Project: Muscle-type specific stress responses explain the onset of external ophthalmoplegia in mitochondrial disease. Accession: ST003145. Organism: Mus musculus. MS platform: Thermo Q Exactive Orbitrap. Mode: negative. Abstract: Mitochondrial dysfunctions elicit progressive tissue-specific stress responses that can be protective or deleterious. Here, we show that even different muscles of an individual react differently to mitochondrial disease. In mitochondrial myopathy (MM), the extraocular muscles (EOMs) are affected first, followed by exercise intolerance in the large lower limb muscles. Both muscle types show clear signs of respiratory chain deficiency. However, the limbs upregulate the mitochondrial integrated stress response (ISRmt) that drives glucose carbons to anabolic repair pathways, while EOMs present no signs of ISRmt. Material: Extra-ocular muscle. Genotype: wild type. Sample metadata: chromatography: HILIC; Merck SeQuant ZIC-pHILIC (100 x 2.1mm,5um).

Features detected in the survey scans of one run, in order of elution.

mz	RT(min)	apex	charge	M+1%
59.985	3.68	8.3e5	-	-
61.005	3.70	4.7e6	-	-
133.051	3.70	2.0e5	-	-
205.160	3.70	1.9e5	-	-
228.205	3.71	2.1e5	-	-
71.014	3.77	1.7e5	-	-
60.989	3.81	1.2e6	-	-
60.997	3.81	1.1e6	-	-
218.103	3.81	1.3e5	-	-
60.980	3.83	4.7e6	-	-
157.051	3.83	2.6e5	-	-
171.139	3.83	1.9e5	-	-
60.988	3.87	1.3e6	-	-
239.060	3.89	2.0e5	-	-
183.103	3.91	1.5e5	-	-
165.041	3.95	3.1e5	-	-
163.061	3.97	2.0e5	-	-
60.980	3.99	5.1e6	-	-
121.030	4.01	3.8e6	-	-
61.006	4.01	2.0e6	-	-
178.018	4.01	4.9e5	-	-
79.957	4.01	2.9e5	-	-
91.022	4.03	2.1e6	-	-
60.988	4.03	1.6e6	-	-
154.087	4.03	3.4e5	-	-
241.073	4.05	4.0e5	-	-
72.009	4.05	1.8e5	-	-
61.005	4.07	4.8e6	-	-
117.056	4.07	2.7e6	-	-
237.124	4.07	2.0e6	-	-
407.281	4.07	1.6e6	1	36
150.097	4.07	1.2e6	-	-
243.160	4.09	5.2e6	1	13
186.114	4.09	4.4e6	-	-
171.066	4.09	4.3e6	1	8
126.936	4.09	3.4e6	-	-
143.071	4.09	3.2e6	-	-
178.051	4.09	3.2e6	-	-
133.087	4.09	2.8e6	-	-
128.933	4.09	2.5e6	-	-
145.087	4.09	2.2e6	-	-
128.084	4.09	2.1e6	-	-
87.045	4.09	1.9e6	-	-
188.072	4.09	1.7e6	-	-
174.023	4.09	1.7e6	-	-
143.090	4.09	1.5e6	-	-
121.578	4.09	1.5e6	-	-
159.103	4.09	1.5e6	-	-
188.002	4.09	1.3e6	-	-
185.082	4.09	1.2e6	-	-
127.077	4.09	1.1e6	-	-
130.059	4.09	1.1e6	-	-
201.113	4.09	1.1e6	-	-
257.176	4.09	1.1e6	-	-
187.098	4.09	9.7e5	-	-
233.103	4.09	9.4e5	-	-
151.040	4.09	9.4e5	-	-
77.040	4.09	9.4e5	-	-
82.946	4.09	9.2e5	-	-
99.009	4.09	8.8e5	-	-
159.066	4.09	8.8e5	-	-
287.186	4.09	8.6e5	-	-
208.074	4.09	7.8e5	-	-
215.093	4.09	7.4e5	-	-
142.082	4.09	7.4e5	-	-
124.991	4.09	7.0e5	-	-
171.103	4.09	7.0e5	-	-
199.098	4.09	6.8e5	-	-
173.082	4.09	6.4e5	-	-
134.047	4.09	6.1e5	-	-
190.055	4.09	6.1e5	-	-
131.071	4.09	6.1e5	-	-
189.077	4.09	6.0e5	-	-
201.077	4.09	5.8e5	-	-
128.586	4.09	5.6e5	-	-
84.943	4.09	5.5e5	-	-
122.038	4.09	5.5e5	-	-
114.937	4.09	5.4e5	-	-
199.595	4.09	5.3e5	-	-
203.093	4.09	5.2e5	-	-
333.156	4.09	4.9e5	-	-
157.087	4.09	4.9e5	-	-
194.013	4.09	4.8e5	-	-
183.033	4.09	4.4e5	-	-
259.155	4.09	4.4e5	-	-
227.140	4.09	4.3e5	-	-
93.035	4.09	4.3e5	-	-
147.066	4.09	4.1e5	-	-
130.033	4.09	4.0e5	-	-
71.014	4.09	4.0e5	-	-
169.087	4.09	3.8e5	-	-
285.171	4.09	3.6e5	-	-
271.155	4.09	3.3e5	-	-
175.061	4.09	2.5e5	-	-
217.108	4.09	2.3e5	-	-
157.051	4.11	2.9e6	-	-
125.036	4.11	1.9e6	-	-
113.061	4.11	1.0e6	-	-
85.030	4.11	9.4e5	-	-
129.019	4.11	8.4e5	-	-
